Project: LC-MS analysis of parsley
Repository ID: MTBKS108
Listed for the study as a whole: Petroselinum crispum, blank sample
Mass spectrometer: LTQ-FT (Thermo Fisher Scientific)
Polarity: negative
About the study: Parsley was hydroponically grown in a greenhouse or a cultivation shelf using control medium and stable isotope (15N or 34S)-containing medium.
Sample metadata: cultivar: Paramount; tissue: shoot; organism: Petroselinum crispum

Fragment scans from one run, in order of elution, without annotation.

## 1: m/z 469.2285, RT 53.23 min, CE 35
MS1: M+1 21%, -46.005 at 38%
423.294(100.0) 325.217(2.1)

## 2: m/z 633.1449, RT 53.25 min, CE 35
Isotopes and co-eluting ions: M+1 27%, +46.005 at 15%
615.362(100.0) 616.302(87.2)
573.411(44.0) 589.772(24.8)
590.534(20.7) 471.947(20.1)
602.355(19.4) 508.198(18.2)
222.173(18.0) 598.891(14.8)
561.299(13.5) 501.829(13.0)
327.374(10.8) 592.159(10.7)
571.302(10.7) 572.335(10.1)
470.299(9.7) 322.916(9.7)
342.185(8.9) 547.353(8.8)
502.513(8.3) 546.416(8.3)
411.304(7.5) 563.367(7.4)
311.362(7.3) 574.492(7.2)
604.388(6.9) 428.412(6.8)
223.168(6.7) 220.755(6.7)
598.254(6.4) 409.144(5.6)
337.416(5.5) 555.105(5.4)
299.348(5.3) 587.874(5.0)

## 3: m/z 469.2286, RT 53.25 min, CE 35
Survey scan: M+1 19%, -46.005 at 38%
423.284(100.0)

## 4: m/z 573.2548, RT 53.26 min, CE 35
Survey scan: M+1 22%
555.416(100.0) 513.331(52.0)
173.049(21.1) 174.976(19.1)
529.205(19.0) 455.529(8.8)
397.196(8.8) 467.251(8.8)
235.206(8.5) 335.269(5.7)
453.138(5.7) 401.131(5.3)
337.229(5.1) 545.578(4.5)
461.111(4.3) 537.294(3.8)
475.446(3.4) 193.221(3.3)
437.481(3.3) 525.924(3.2)
319.024(3.0) 216.937(2.9)
191.058(2.5)

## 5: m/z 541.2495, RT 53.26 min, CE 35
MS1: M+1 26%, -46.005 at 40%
481.178(100.0) 494.916(93.2)
378.869(90.9) 499.388(83.5)
419.200(78.2) 497.116(75.6)
226.969(65.8) 343.127(61.0)
204.217(53.0) 203.188(48.3)
439.273(45.9) 438.341(45.2)
416.395(39.5) 458.541(36.1)
479.375(34.4) 367.653(34.3)
246.996(33.2) 462.991(26.6)
445.465(23.8) 523.689(23.0)
397.159(22.4) 455.165(21.6)
485.201(21.6) 524.392(18.6)
452.870(18.5) 310.783(16.3)
395.082(15.5) 509.485(11.9)
293.169(11.8) 399.770(11.0)
341.227(8.7) 181.168(8.7)
313.189(8.7) 417.242(7.1)

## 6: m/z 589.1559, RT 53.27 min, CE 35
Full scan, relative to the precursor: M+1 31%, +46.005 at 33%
253.093(100.0) 295.091(18.0)
547.232(11.4) 457.067(3.4)
267.144(2.7)

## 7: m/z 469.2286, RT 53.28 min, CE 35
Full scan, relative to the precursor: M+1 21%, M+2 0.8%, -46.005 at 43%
423.347(100.0)

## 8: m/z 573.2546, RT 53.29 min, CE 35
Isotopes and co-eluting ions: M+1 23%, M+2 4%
513.323(100.0) 529.235(78.1)
555.440(72.0) 455.369(42.1)
174.997(30.8) 537.301(21.8)
235.213(21.0) 431.469(14.3)
277.177(11.6) 487.201(10.9)
200.998(8.7) 173.120(8.4)
191.210(8.3) 335.181(7.1)
337.289(6.7) 432.171(6.6)
247.071(6.0) 545.705(5.5)
491.762(4.9) 441.452(4.7)
457.069(4.5) 528.430(4.2)
207.076(3.7) 185.189(3.6)
397.140(3.6) 479.107(3.3)
423.343(3.2) 447.307(3.1)
473.242(2.9) 485.485(2.5)
253.299(2.0)

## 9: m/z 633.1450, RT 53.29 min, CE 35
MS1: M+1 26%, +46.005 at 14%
615.430(100.0) 616.479(73.0)
589.481(38.7) 590.210(38.2)
573.433(28.0) 598.228(25.6)
574.339(23.8) 597.369(22.3)
548.381(17.3) 546.313(16.9)
587.344(16.7) 545.254(16.7)
490.336(15.3) 571.547(14.5)
532.080(13.9) 221.058(13.8)
449.522(10.8) 570.804(10.6)
434.205(10.2) 471.235(8.9)
557.214(8.7) 479.307(8.6)
451.314(8.6) 395.361(8.3)
457.340(8.2) 559.880(7.9)
575.135(7.5) 553.469(7.3)
443.022(7.1) 604.479(6.8)
540.278(6.7) 603.365(6.5)
508.451(5.9) 558.813(5.9)
311.109(5.8) 533.297(5.7)

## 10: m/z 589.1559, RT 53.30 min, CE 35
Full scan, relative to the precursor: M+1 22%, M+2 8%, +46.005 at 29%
253.045(100.0) 295.092(17.2)
547.205(14.1) 457.167(4.7)
529.218(2.2)

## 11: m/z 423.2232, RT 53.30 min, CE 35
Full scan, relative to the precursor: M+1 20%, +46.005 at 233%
291.165(100.0) 160.926(11.0)
233.033(2.9)

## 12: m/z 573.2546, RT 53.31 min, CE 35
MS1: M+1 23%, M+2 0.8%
529.239(100.0) 555.404(78.0)
513.317(54.7) 455.416(26.6)
174.921(23.4) 335.149(12.8)
537.304(12.5) 527.435(11.7)
235.249(8.4) 554.796(8.3)
487.108(7.5) 535.181(6.5)
303.247(6.2) 173.013(5.2)
398.303(5.0) 467.508(3.1)
162.956(2.8) 399.239(2.6)
363.651(2.6) 501.440(2.6)
351.226(2.4) 409.203(2.0)
217.198(2.0)

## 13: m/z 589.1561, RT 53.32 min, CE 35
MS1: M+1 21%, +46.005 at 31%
253.075(100.0) 295.108(16.3)
547.212(11.3) 457.128(5.7)

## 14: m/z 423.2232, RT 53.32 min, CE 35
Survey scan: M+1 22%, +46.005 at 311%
291.184(100.0) 161.021(13.2)

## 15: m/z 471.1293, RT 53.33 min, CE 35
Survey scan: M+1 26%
307.095(100.0) 427.279(60.1)
162.964(46.4) 424.348(35.4)
325.085(18.9) 425.319(10.9)
145.115(3.2) 289.164(2.8)

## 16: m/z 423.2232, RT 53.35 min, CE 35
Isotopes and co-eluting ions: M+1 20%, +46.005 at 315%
291.251(100.0) 160.995(9.0)

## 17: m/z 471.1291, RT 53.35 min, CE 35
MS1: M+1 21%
307.137(100.0) 427.218(66.7)
424.290(58.2) 163.017(45.9)
325.094(17.2) 425.342(14.1)
423.272(4.5) 144.920(4.2)
289.214(3.3)

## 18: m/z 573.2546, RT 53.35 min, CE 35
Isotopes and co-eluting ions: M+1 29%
530.244(100.0) 555.339(28.0)
513.202(24.2) 556.486(19.5)
514.369(18.8) 175.042(6.4)
455.132(6.1) 173.045(4.1)
544.396(3.9) 488.266(3.9)
335.207(3.0) 538.192(2.9)
542.137(2.6) 552.441(2.5)
283.263(2.3) 528.220(2.1)

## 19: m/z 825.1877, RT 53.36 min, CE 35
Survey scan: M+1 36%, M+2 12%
781.186(100.0)

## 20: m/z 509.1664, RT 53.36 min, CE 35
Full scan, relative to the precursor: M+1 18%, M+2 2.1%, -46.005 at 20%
449.289(100.0) 285.117(75.0)
462.906(65.6) 464.527(49.8)
465.249(43.5) 377.422(40.8)
490.293(37.1) 467.543(32.7)
491.412(28.7) 281.238(28.3)
447.495(26.0) 365.256(24.1)
433.399(19.2) 331.399(15.8)
446.426(13.9) 346.195(12.7)
419.658(12.0) 387.291(11.4)
220.934(10.6) 481.354(10.4)
480.737(10.2) 243.063(9.9)
492.194(9.7) 327.328(9.1)
476.692(7.9) 250.023(7.2)
369.439(7.1) 311.021(7.0)
326.337(7.0) 160.947(6.9)
430.165(6.3) 478.248(6.0)
371.396(5.7) 293.227(5.6)
405.447(5.4) 178.132(5.3)

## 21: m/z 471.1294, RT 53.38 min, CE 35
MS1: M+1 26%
307.124(100.0) 427.205(69.1)
424.213(54.4) 162.992(50.5)
325.207(16.6) 425.261(10.6)
145.041(4.5) 289.202(2.3)

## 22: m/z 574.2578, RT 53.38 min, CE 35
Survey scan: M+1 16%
530.258(100.0) 555.391(32.9)
513.258(18.5) 556.355(18.3)
514.431(7.9) 175.100(7.4)
529.167(6.8) 488.304(4.3)
456.445(4.0) 455.484(3.9)
397.388(3.8) 537.454(3.6)
337.280(3.0) 366.179(2.4)
336.399(2.3) 527.047(2.0)

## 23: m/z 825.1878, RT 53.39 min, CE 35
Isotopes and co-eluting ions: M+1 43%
781.205(100.0)

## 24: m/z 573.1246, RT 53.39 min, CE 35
529.187(100.0) 555.282(6.9)
487.330(5.5) 365.211(4.2)
513.239(4.0) 174.980(3.1)
455.332(2.9) 335.211(2.6)

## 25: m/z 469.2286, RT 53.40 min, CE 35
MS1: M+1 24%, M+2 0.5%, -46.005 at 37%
424.339(100.0) 423.317(24.2)

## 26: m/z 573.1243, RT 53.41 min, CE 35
529.258(100.0) 555.294(6.4)
513.353(4.3) 487.240(4.1)

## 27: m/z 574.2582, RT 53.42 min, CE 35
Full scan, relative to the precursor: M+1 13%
530.237(100.0) 555.297(9.9)
556.296(7.4) 488.046(4.7)
174.924(4.5) 513.407(4.5)
514.365(3.3) 455.399(3.1)
335.119(2.2)

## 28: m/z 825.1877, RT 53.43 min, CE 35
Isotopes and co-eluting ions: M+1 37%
781.277(100.0)

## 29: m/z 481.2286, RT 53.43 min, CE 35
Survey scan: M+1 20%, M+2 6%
305.244(100.0) 421.294(92.6)
463.387(88.0) 435.251(74.1)
175.013(55.7) 156.933(26.6)
419.371(23.0) 436.226(17.9)
230.062(17.8) 445.232(17.5)
462.478(14.9) 401.075(11.1)
231.079(10.6) 363.375(10.4)
160.973(9.9) 142.992(9.8)
243.205(9.6) 284.076(7.9)
408.305(7.9) 413.121(7.7)
318.961(7.6) 308.998(6.6)
163.001(6.5) 334.802(6.2)
337.325(6.2) 437.359(5.8)
299.110(4.8) 283.356(4.0)
302.176(3.6) 239.242(3.5)
351.067(2.8) 420.127(2.7)
407.497(2.7) 386.895(2.5)
191.211(2.4) 158.990(2.4)

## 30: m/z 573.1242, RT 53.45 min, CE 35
529.214(100.0) 487.270(3.1)
365.251(2.3) 555.303(2.3)

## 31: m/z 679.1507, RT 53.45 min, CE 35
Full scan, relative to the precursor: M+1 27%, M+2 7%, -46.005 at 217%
635.218(100.0) 503.469(19.4)
505.219(18.3) 661.451(13.7)
618.309(11.2) 521.406(10.9)
619.407(9.6) 660.276(9.4)
646.378(9.2) 523.320(8.9)
587.286(7.2) 341.418(6.9)
502.446(6.8) 647.314(6.5)
558.686(6.0) 510.353(5.9)
642.842(5.6) 541.290(5.4)
470.122(4.8) 633.478(4.6)
353.421(4.4) 343.305(4.3)
417.321(4.3) 589.262(4.3)
603.343(4.2) 626.835(4.0)
555.935(3.2) 351.320(3.2)
466.397(3.1) 602.432(2.9)
649.638(2.9) 499.261(2.8)
586.410(2.7) 591.451(2.5)
599.730(2.3) 325.847(2.2)

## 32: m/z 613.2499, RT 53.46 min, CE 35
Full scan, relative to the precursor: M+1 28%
275.307(100.0) 337.107(70.6)
557.398(69.7) 193.067(62.2)
569.403(38.9) 507.250(35.9)
235.041(19.3) 355.188(16.8)
565.325(16.5) 369.283(15.7)
527.471(14.5) 595.482(8.6)
219.162(7.3) 257.239(6.5)
551.369(5.8) 433.446(5.1)
592.554(4.4) 313.167(4.1)
357.309(4.0) 570.454(3.5)
585.475(3.4) 605.872(3.3)
229.174(3.2) 594.364(3.1)
247.292(2.8) 555.081(2.6)
587.396(2.5) 437.368(2.5)
402.434(2.4) 545.480(2.4)
269.215(2.3) 571.349(2.3)
537.395(2.3) 576.642(2.3)
541.455(2.2) 547.298(2.1)

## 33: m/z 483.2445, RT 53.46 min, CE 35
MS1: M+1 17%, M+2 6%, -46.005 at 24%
437.277(100.0)

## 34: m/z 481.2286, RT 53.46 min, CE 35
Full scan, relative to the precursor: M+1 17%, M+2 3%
463.372(100.0) 421.237(82.7)
305.240(70.8) 175.008(31.1)
435.381(23.4) 156.935(19.9)
363.370(15.5) 160.929(12.1)
437.527(10.9) 228.960(9.7)
401.356(9.0) 178.953(8.2)
436.225(8.1) 453.289(7.5)
419.311(6.2) 375.214(6.1)
390.372(5.7) 308.363(5.4)
349.338(4.9) 159.041(4.9)
445.394(4.2) 345.297(4.0)
173.132(3.9) 416.269(3.5)
418.335(3.1) 462.252(3.0)
283.148(2.9) 451.483(2.9)
281.147(2.7) 434.165(2.6)
439.235(2.5) 203.958(2.2)

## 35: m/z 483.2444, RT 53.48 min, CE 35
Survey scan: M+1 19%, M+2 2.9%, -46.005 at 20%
437.298(100.0)

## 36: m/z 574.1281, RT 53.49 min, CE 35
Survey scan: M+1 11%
530.218(100.0) 529.230(27.4)
513.568(4.4) 486.988(4.2)
555.417(3.7) 488.340(2.6)

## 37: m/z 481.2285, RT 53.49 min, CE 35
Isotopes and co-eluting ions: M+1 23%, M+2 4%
463.320(100.0) 421.345(77.7)
305.152(62.3) 435.288(34.3)
175.044(32.0) 363.415(24.9)
419.318(17.2) 160.995(12.6)
230.000(12.4) 401.188(10.8)
156.927(9.7) 434.233(8.4)
462.430(7.5) 231.259(7.3)
345.324(7.0) 255.084(6.5)
466.309(5.3) 229.094(5.2)
365.123(4.8) 335.297(4.6)
327.284(3.9) 372.313(3.9)
199.229(3.8) 394.367(3.7)
390.288(3.5) 387.311(3.5)
317.149(3.3) 401.870(3.2)
170.853(3.0) 221.017(2.8)
360.444(2.8) 437.060(2.5)
451.452(2.4) 313.970(2.4)
206.228(2.4) 389.237(2.4)

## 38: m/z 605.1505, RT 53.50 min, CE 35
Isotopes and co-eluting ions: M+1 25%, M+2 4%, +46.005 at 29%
269.067(100.0) 563.236(55.6)
545.288(31.9) 473.231(29.4)
443.162(5.7) 311.055(4.3)
455.135(3.0)

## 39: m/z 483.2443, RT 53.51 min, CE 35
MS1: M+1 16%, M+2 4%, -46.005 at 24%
437.387(100.0)

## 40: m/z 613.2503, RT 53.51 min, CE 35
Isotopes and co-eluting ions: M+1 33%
275.247(100.0) 557.371(93.2)
337.074(85.8) 193.086(85.4)
569.369(70.9) 507.312(44.9)
565.395(43.8) 355.217(32.1)
595.326(27.8) 235.093(27.6)
527.451(21.2) 369.345(20.1)
551.407(18.0) 553.436(10.8)
257.115(10.1) 357.190(9.2)
433.358(7.3) 585.559(5.9)
230.854(5.7) 437.309(4.9)
176.105(4.9) 568.716(4.3)
225.192(4.1) 577.400(3.6)
242.069(3.4) 277.069(3.2)
313.366(3.2) 499.599(3.2)
587.208(3.0) 339.283(2.9)
541.381(2.9) 451.446(2.9)
559.905(2.7) 567.337(2.7)
253.159(2.7) 434.425(2.6)
